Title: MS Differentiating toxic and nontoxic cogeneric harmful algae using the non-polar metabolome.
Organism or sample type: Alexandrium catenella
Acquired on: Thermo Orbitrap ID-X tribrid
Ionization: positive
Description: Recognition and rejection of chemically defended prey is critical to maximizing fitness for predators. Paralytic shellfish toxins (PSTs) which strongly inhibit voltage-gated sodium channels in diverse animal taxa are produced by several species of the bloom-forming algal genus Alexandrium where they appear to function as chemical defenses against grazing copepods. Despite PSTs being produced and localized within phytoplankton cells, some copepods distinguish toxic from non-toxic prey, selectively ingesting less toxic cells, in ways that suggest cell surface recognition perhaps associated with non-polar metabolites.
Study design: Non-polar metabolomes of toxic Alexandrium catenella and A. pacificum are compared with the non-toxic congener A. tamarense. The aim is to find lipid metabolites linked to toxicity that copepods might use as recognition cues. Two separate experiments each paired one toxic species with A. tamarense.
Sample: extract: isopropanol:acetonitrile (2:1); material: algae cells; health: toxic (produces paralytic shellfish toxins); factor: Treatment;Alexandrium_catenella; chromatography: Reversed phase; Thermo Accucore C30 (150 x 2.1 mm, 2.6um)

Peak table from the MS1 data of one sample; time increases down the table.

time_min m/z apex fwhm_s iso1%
6.86 910.749 3.2e6 4 71
6.86 954.755 2.7e6 3 83
6.86 1070.838 1.8e6 4 -
6.86 935.753 1.5e6 9 -
6.86 796.703 1.3e6 3 47
6.86 1214.975 1.3e6 4 103
6.86 870.661 1.2e6 6 75
6.86 838.713 1.2e6 4 -
6.86 1084.854 1.0e6 6 91
6.86 1196.834 9.0e5 4 96
6.86 898.750 7.4e5 10 50
6.86 770.687 5.9e5 2 59
6.86 1110.870 5.2e5 6 63
6.86 1172.927 5.2e5 3 -
6.87 939.647 4.3e6 4 72
6.87 1146.818 1.6e6 3 -
6.87 990.754 1.2e6 5 79
6.87 902.688 8.7e5 3 -
6.87 891.691 4.9e5 3 -
6.88 1852.353 1.7e6 3 69
6.88 946.692 1.2e6 4 62
6.88 1613.100 1.2e6 3 147
6.88 816.672 9.4e5 4 66
6.88 1754.259 8.9e5 4 142
6.88 964.781 5.5e5 3 -
6.88 1148.824 5.1e5 3 -
6.89 1749.303 5.0e6 2 112
6.89 850.713 4.0e6 3 65
6.89 859.658 2.2e6 3 54
6.89 856.703 1.7e6 5 -
6.89 874.692 1.3e6 3 78
6.89 960.765 1.2e6 5 85
6.89 873.672 1.0e6 3 61
6.90 994.771 4.8e6 8 -
6.90 842.687 3.8e6 3 58
6.90 888.708 3.3e6 4 58
6.90 890.745 2.7e6 3 51
6.90 820.646 2.1e6 3 51
6.90 1652.212 1.9e6 3 124
6.90 922.692 1.9e6 3 50
6.90 541.425 1.7e6 3 -
6.90 896.792 1.4e6 3 25
6.90 1003.770 1.4e6 5 -
6.90 929.758 1.2e6 8 -
6.90 831.670 1.2e6 3 -
6.90 960.823 1.0e6 3 -
6.90 1096.803 1.0e6 4 78
6.90 868.703 1.0e6 4 -
6.90 913.769 9.7e5 5 -
6.90 881.684 9.5e5 4 55
6.90 853.575 8.1e5 4 -
6.90 830.688 8.1e5 6 -
6.90 1371.032 7.5e5 4 -
6.90 809.649 6.7e5 6 -
6.90 1178.865 6.1e5 3 -
6.90 1026.812 6.0e5 11 -
6.90 870.719 5.4e5 4 -
6.90 1363.062 5.2e5 3 -
6.90 920.792 4.9e5 2 -
6.91 928.739 2.1e6 3 61
6.91 914.745 2.0e6 4 60
6.91 942.755 1.3e6 3 88
6.91 1673.272 9.4e5 2 101
6.91 770.630 8.8e5 4 42
6.91 890.687 7.7e5 8 -
6.91 790.656 7.6e5 3 -
6.91 863.616 7.3e5 4 38
6.91 864.729 7.2e5 4 -
6.91 946.807 6.0e5 5 83
6.91 1054.844 5.9e5 4 72
6.91 855.668 4.8e5 4 -
6.92 1166.865 2.4e6 4 92
6.92 1172.906 1.5e6 3 80
6.92 954.718 1.5e6 4 55
6.92 173.449 1.4e6 6 -
6.92 1413.080 1.2e6 3 68
6.92 932.791 7.0e5 3 -
6.92 1052.791 6.8e5 7 58
6.92 1038.813 4.9e5 2 -
6.93 1010.781 3.5e6 7 68
6.93 932.734 2.6e6 6 62
6.93 978.812 2.5e6 3 81
6.93 780.629 1.5e6 5 -
6.93 992.828 1.2e6 3 -
6.93 1002.812 1.0e6 3 59
6.93 1202.917 9.3e5 3 70
6.93 913.689 8.3e5 4 76
6.93 989.721 8.3e5 8 73
6.93 1372.035 7.6e5 4 -
6.93 1183.892 5.5e5 3 -
6.94 860.734 2.1e6 4 68
6.94 997.826 1.4e6 7 29
6.94 1410.121 5.2e5 3 -
6.95 1192.881 4.3e6 4 75
6.95 931.700 3.3e6 7 82
6.95 834.718 1.2e6 4 68
6.95 1209.908 1.2e6 3 -
6.95 1010.838 1.2e6 6 -
6.95 970.807 1.2e6 7 90
6.95 994.786 5.8e5 4 90
6.95 1179.920 5.2e5 2 -
6.96 965.663 4.2e6 4 71
6.96 968.770 3.9e6 3 72
6.96 905.684 2.4e6 5 47
6.96 889.632 2.3e6 3 77
6.96 1052.828 1.9e6 5 68
6.96 794.687 1.8e6 4 52
6.96 810.719 1.5e6 3 52
6.96 768.672 1.0e6 3 -
6.96 980.770 9.6e5 4 84
6.96 1066.843 9.6e5 4 89
6.96 781.633 9.3e5 4 -
6.96 553.440 8.4e5 3 -
6.96 973.711 6.5e5 3 -
6.96 1078.844 6.2e5 7 -
6.96 1154.917 5.7e5 7 73
6.96 1116.880 5.6e5 3 -
6.96 1828.355 4.8e5 3 -
6.97 1044.802 4.6e6 4 71
6.97 988.739 2.9e6 4 -
6.97 1008.765 2.4e6 6 61
6.97 948.708 1.3e6 4 78
6.97 1415.116 8.0e5 3 84
6.97 987.719 7.6e5 3 -
6.97 1904.384 6.2e5 2 -
6.97 1092.859 5.7e5 6 -
6.98 996.823 2.1e6 6 -
6.98 796.645 1.2e6 6 48
6.98 923.764 1.1e6 3 -
6.98 1011.842 9.2e5 6 -
6.98 896.676 6.8e5 3 -
6.98 1082.328 6.6e5 3 -
6.98 1777.333 6.2e5 3 128
6.98 839.616 4.9e6 4 63
6.98 946.771 3.8e6 4 67
6.98 1218.948 3.6e6 4 90
6.98 1081.308 3.1e6 3 94
6.98 948.786 2.5e6 3 84
6.98 1016.849 2.3e6 4 75
6.98 925.711 2.0e6 4 71
6.98 1313.048 1.7e6 4 101
6.98 1030.865 1.5e6 3 68
6.98 840.729 1.5e6 4 84
6.98 492.405 1.4e6 25 42
6.98 890.724 1.1e6 3 51
6.98 976.818 1.1e6 3 76
6.98 1002.776 8.9e5 12 -
6.98 1096.324 6.4e5 2 94
6.98 1271.001 5.7e5 4 -
6.98 976.760 5.7e5 7 -
6.98 1079.847 5.3e5 5 -
6.98 1373.069 5.2e5 3 102
6.99 862.692 4.9e6 3 65
6.99 861.680 4.2e6 3 -
6.99 478.389 3.4e6 15 -
6.99 878.745 2.5e6 6 60
6.99 822.661 1.5e6 4 -
6.99 846.661 1.4e6 5 82
6.99 852.729 1.3e6 5 82
6.99 1651.287 1.2e6 3 80
6.99 889.689 1.1e6 4 55
6.99 930.754 9.5e5 3 -
6.99 940.760 8.0e5 3 -
6.99 1754.335 5.6e5 3 -
6.99 1095.323 4.8e5 3 -
7.00 758.630 1.1e6 4 62
7.00 458.420 5.0e5 33 -
7.00 854.687 5.0e5 3 -
7.01 808.703 4.3e6 5 54
7.01 796.682 3.1e6 4 50
7.01 952.760 2.6e6 13 -
7.01 872.677 2.0e6 5 55
7.01 915.705 1.8e6 8 54
7.01 938.781 1.6e6 4 -
7.01 868.703 1.6e6 4 62
7.01 980.828 1.2e6 8 -
7.01 954.810 7.0e5 4 -
7.01 1428.075 5.0e5 3 -
7.01 968.828 4.7e5 4 -
7.02 782.666 4.2e6 4 55
7.02 712.588 2.1e6 4 53
7.02 878.781 1.9e6 4 73
7.02 941.663 1.6e6 4 77
7.02 892.797 1.0e6 3 63
7.02 1003.779 9.8e5 12 -
7.02 955.816 7.0e5 7 -
7.02 695.561 6.7e5 3 -
7.02 1002.766 6.2e5 4 -
7.02 892.703 6.0e5 5 -
7.02 995.847 4.7e5 7 -
7.02 942.812 4.7e5 5 72
7.03 960.735 1.2e6 4 -
7.03 929.742 1.1e6 4 -
7.03 942.755 1.1e6 4 65
7.03 832.703 1.0e6 7 63
7.03 928.739 9.9e5 4 -
7.04 888.699 4.2e6 4 -
7.04 1006.786 4.0e6 4 70
7.04 1020.802 2.5e6 4 80
7.04 898.692 2.2e6 4 73
7.04 918.718 1.3e6 3 58
7.04 981.831 1.1e6 7 -
7.04 836.734 9.4e5 6 75
7.04 1398.936 8.4e5 3 70
7.04 928.797 8.4e5 5 79
7.04 924.708 7.9e5 4 -
7.04 902.781 5.8e5 5 75
7.04 985.747 5.3e5 5 -
7.05 1046.817 4.7e6 3 73
7.05 952.797 3.1e6 4 71
7.05 953.764 1.8e6 8 -
7.05 1024.854 1.7e6 3 92
7.05 902.745 1.7e6 5 70
7.05 966.812 1.6e6 4 63
7.05 918.776 1.5e6 3 57
7.05 1931.412 1.5e6 3 66
7.05 1042.786 1.5e6 3 71
7.05 1201.962 1.4e6 4 34
7.05 1955.412 1.1e6 3 150
7.05 978.776 1.1e6 7 62
7.05 1200.959 1.0e6 3 -
7.05 997.805 7.1e5 3 -
7.05 1050.870 6.0e5 3 91
7.05 960.765 5.8e5 8 -
7.05 1906.401 5.7e5 3 92
7.05 1022.838 5.1e5 5 -
7.06 1014.754 5.2e6 4 92
7.06 884.734 5.1e6 3 -
7.06 978.812 4.6e6 3 59
7.06 974.723 4.0e6 3 76
7.06 1606.153 2.7e6 4 94
7.06 912.756 2.3e6 7 -
7.06 991.757 2.0e6 3 -
7.06 992.827 1.8e6 5 82
7.06 959.731 1.6e6 6 -
7.06 872.577 1.3e6 4 -
7.06 1158.818 1.2e6 3 73
7.06 1038.870 1.1e6 3 50
7.06 886.741 1.1e6 7 -
7.06 1340.045 1.0e6 3 -
7.06 834.719 8.3e5 9 81
7.06 942.703 7.7e5 2 63
7.06 1339.042 7.3e5 3 -
7.06 1204.933 6.5e5 3 -
7.06 1019.788 6.0e5 3 -
7.06 1018.786 5.7e5 4 -
7.06 989.857 5.5e5 6 -
7.06 961.738 4.7e5 4 -
7.07 1124.833 4.8e6 4 63
7.07 1224.865 3.9e6 4 78
7.07 967.679 2.1e6 4 81
7.07 1103.773 1.4e6 3 60
7.07 862.750 1.2e6 4 67
7.07 1829.365 1.0e6 3 94
7.07 934.770 8.0e5 3 68
7.07 913.690 6.8e5 5 57
7.07 944.734 6.3e5 6 65
7.07 865.691 6.3e5 10 52
7.07 1350.050 5.7e5 2 -
7.07 1805.364 5.4e5 5 157
7.07 773.649 5.4e5 3 -
7.07 772.645 5.4e5 4 -
7.07 1004.827 5.0e5 3 -
7.07 988.854 5.0e5 4 -
7.08 784.645 4.2e6 3 48
7.08 906.755 2.5e6 6 75
7.08 932.761 2.5e6 3 -
7.08 860.734 1.4e6 6 73
7.08 934.750 1.2e6 11 -
7.08 1379.105 1.1e6 4 85
7.08 479.392 1.1e6 14 -
7.08 810.661 1.1e6 6 -
7.08 822.661 9.0e5 4 67
7.08 811.664 9.0e5 6 43
7.08 921.774 9.0e5 7 -
7.08 888.765 8.4e5 3 46
7.08 1250.880 8.4e5 3 78
7.08 854.723 6.0e5 4 78
7.08 1399.063 5.5e5 6 102
7.09 1006.807 4.8e5 3 -
7.09 888.728 1.3e6 5 35
7.09 841.632 7.9e5 5 66
7.09 804.672 7.2e5 3 -
7.10 1155.327 2.6e6 3 102
7.10 990.797 2.2e6 3 81
7.10 964.796 2.1e6 4 -
7.10 536.577 1.1e6 4 -
7.10 958.807 7.9e5 4 54
7.10 972.823 6.5e5 7 53
7.10 930.776 5.7e5 7 91
7.10 943.737 5.1e5 3 -
7.11 943.679 1.6e6 3 91
7.11 1017.694 1.5e6 3 74
7.11 1041.774 1.5e6 2 -
7.11 966.755 1.5e6 2 79
7.11 1040.771 1.4e6 3 -
7.11 760.645 1.1e6 3 50
7.11 1232.885 8.9e5 6 97
7.11 998.787 7.5e5 3 54
7.11 1169.343 6.1e5 3 112
7.11 946.807 5.6e5 5 -
7.11 933.796 5.3e5 3 -
7.12 1008.802 5.1e6 3 61
7.12 885.716 4.5e6 3 -
7.12 1082.817 3.2e6 3 94
7.12 1022.817 2.6e6 3 82
7.12 878.745 2.5e6 5 67
7.12 1096.833 2.4e6 3 78
7.12 642.603 2.3e6 2 34
7.12 1080.823 1.4e6 6 77
7.12 1016.770 1.4e6 3 67
7.12 762.661 1.3e6 3 37
7.12 983.790 9.4e5 2 -
7.12 832.739 8.6e5 3 -
7.12 909.716 8.3e5 3 -
7.12 974.838 6.0e5 2 -
7.12 810.697 5.9e5 6 78
7.12 1028.790 5.6e5 7 -
7.13 1058.817 3.9e6 3 64
7.13 950.839 3.2e6 3 80
7.13 1072.833 2.4e6 3 69
7.13 924.823 2.3e6 3 54
7.13 859.701 2.2e6 3 -
7.13 908.792 1.9e6 3 57
7.13 1341.079 1.8e6 4 66
7.13 964.854 1.5e6 3 81
7.13 920.770 1.4e6 6 -
7.13 1393.122 1.2e6 3 83
7.13 996.802 8.9e5 3 -
7.13 994.697 8.8e5 4 -
7.13 939.842 7.7e5 2 -
7.13 1374.936 7.3e5 2 115
7.13 908.761 5.8e5 3 -
7.13 913.671 5.8e5 2 90
7.13 1368.098 5.6e5 3 -
7.14 1018.864 1.6e6 4 78
7.14 1300.035 8.6e5 4 -
7.14 1442.422 5.0e5 3 -
7.14 809.706 4.9e5 4 -
7.15 948.786 5.2e6 5 69
7.15 1734.290 1.6e6 4 -
7.15 1857.396 1.3e6 6 -
7.15 1859.404 1.1e6 3 -
7.15 1723.402 1.1e6 2 155
7.15 1832.385 1.1e6 2 67
7.15 1749.418 8.7e5 2 97
7.15 1022.802 8.3e5 4 -
7.16 914.706 2.7e6 6 -
7.16 927.719 1.8e6 4 61
7.16 982.750 1.6e6 4 78
7.16 1736.297 1.3e6 4 -
7.16 1182.948 1.3e6 4 70
7.16 569.457 1.3e6 4 40
7.16 1007.847 9.1e5 6 -
7.16 901.703 9.0e5 4 67
7.16 947.777 7.7e5 5 -
7.16 1763.317 7.2e5 3 -
7.16 869.665 7.1e5 2 -
7.17 798.661 2.6e6 5 66
7.17 942.776 2.4e6 3 79
7.17 595.472 2.0e6 4 45
7.17 848.677 1.7e6 5 71
7.17 968.791 1.7e6 4 -
7.17 945.610 1.4e6 4 -
7.17 1299.032 1.3e6 4 -
7.17 879.232 6.3e5 3 -
7.17 880.222 5.9e5 4 -
7.18 874.692 5.2e6 4 55
7.18 173.449 2.1e6 4 -
7.18 884.735 1.9e6 7 -
7.18 902.723 1.1e6 5 -
7.18 1781.364 9.2e5 6 136
7.18 1021.862 7.3e5 4 -
7.18 894.248 6.2e5 3 -
7.18 941.720 4.8e5 3 -
7.19 946.777 3.3e6 6 -
7.19 888.764 2.8e6 3 38
7.19 1735.293 2.3e6 4 -
7.19 1760.306 1.9e6 6 114
7.19 1798.422 1.2e6 4 66
7.19 1823.434 8.4e5 5 126
7.19 1709.278 7.6e5 3 76
7.19 1850.526 5.5e5 12 -
7.19 1133.857 5.4e5 6 -
7.20 1024.854 2.1e6 5 84
7.20 1006.844 1.3e6 6 -
7.20 933.716 1.0e6 8 81
7.20 969.795 1.0e6 4 -
7.20 1456.105 8.8e5 3 -
7.20 1834.400 8.6e5 3 -
7.20 1737.301 8.3e5 4 -
7.20 1069.350 7.6e5 2 -
7.20 985.747 7.5e5 3 -
7.20 1019.868 6.9e5 2 -
7.20 838.750 3.8e6 3 64
7.20 916.730 2.9e6 6 -
7.20 1034.817 2.3e6 3 65
7.20 1006.807 1.2e6 8 47
7.20 1038.870 1.1e6 6 -
7.20 869.720 1.0e6 3 59
